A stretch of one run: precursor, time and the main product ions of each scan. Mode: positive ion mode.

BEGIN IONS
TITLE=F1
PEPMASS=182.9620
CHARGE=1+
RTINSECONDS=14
105.003 4
116.988 9
134.999 82
144.983 8
153.010 56
162.994 100
172.978 14
END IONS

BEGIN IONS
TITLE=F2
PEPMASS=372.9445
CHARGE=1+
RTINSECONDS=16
149.059 6
207.061 7
219.061 10
229.004 9
237.072 13
240.953 28
241.007 8
248.979 11
255.083 28
258.935 7
258.964 100
275.003 10
276.974 19
281.036 7
297.093 15
313.025 7
316.954 7
327.041 9
327.105 25
354.934 8
362.916 24
372.945 71
END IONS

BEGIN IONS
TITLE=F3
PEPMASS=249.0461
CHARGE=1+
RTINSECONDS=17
101.008 6
119.019 11
129.003 64
131.019 9
143.019 44
147.014 100
153.003 5
155.019 40
159.014 30
161.030 28
167.019 4
171.014 16
173.030 41
177.024 20
183.014 5
185.029 8
189.024 61
201.025 4
207.035 6
221.051 9
231.035 5
249.046 59
END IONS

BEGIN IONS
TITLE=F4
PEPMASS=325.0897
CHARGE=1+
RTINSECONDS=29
70.065 3
72.081 3
79.878 2
81.034 3
84.081 4
94.913 3
185.043 3
186.058 3
206.223 2
293.065 3
307.131 4
325.090 100
END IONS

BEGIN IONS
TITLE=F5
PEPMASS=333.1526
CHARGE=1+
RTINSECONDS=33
50.991 2
61.044 2
70.066 3
121.064 11
207.033 5
213.123 6
216.123 4
315.106 3
326.701 3
333.151 100
END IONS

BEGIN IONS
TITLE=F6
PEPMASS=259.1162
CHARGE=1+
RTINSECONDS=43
61.050 6
81.045 8
100.075 8
114.091 15
200.128 10
217.074 7
229.248 8
242.149 9
259.115 100
END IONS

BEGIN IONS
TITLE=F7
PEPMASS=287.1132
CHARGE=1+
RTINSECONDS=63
177.985 5
241.075 16
259.085 12
266.889 4
287.114 100
END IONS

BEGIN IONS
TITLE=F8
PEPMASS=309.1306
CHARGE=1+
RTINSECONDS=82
233.013 13
247.212 11
261.008 22
309.130 100
END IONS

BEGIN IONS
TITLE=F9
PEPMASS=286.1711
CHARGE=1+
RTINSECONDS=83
52.981 4
86.108 5
244.975 12
268.161 8
286.171 100
END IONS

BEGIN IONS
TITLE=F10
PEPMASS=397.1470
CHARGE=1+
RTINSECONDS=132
74.060 5
93.875 5
234.087 6
235.095 15
360.746 6
397.145 100
END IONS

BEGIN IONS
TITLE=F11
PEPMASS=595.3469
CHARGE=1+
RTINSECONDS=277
55.055 5
60.065 4
69.070 6
72.091 4
80.024 4
83.086 10
89.060 13
93.070 5
95.049 5
97.101 8
125.097 8
133.086 10
166.191 4
180.103 10
195.098 5
232.245 4
267.121 6
293.172 10
345.180 6
351.216 12
407.241 9
595.347 100
END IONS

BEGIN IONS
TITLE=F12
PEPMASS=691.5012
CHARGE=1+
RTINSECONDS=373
67.055 9
71.086 7
89.060 12
93.070 10
97.101 8
109.101 14
151.112 8
227.128 9
275.202 12
505.342 8
691.500 100
END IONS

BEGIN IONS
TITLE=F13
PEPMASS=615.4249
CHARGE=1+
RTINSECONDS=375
71.086 7
78.047 6
89.060 19
133.086 13
360.861 7
615.426 100
END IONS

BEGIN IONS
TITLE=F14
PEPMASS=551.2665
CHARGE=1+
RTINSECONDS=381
57.071 7
60.040 4
81.070 10
85.101 6
87.044 8
89.060 10
95.086 9
107.086 8
109.102 8
347.259 7
454.859 7
495.284 8
523.273 16
551.264 100
END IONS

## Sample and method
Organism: Homo sapiens
MS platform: Q Exactive
Preparation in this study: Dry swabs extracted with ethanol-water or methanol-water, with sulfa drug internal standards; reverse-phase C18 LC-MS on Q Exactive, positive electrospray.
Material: feces swab
Treatment: bacteriophage therapy with antibiotics
Time: day 5
Clinical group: Staphylococcus aureus device infection
Extract: ethanol-water (9:1)
Method: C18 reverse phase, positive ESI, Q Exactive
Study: Bacteriophage
MassIVE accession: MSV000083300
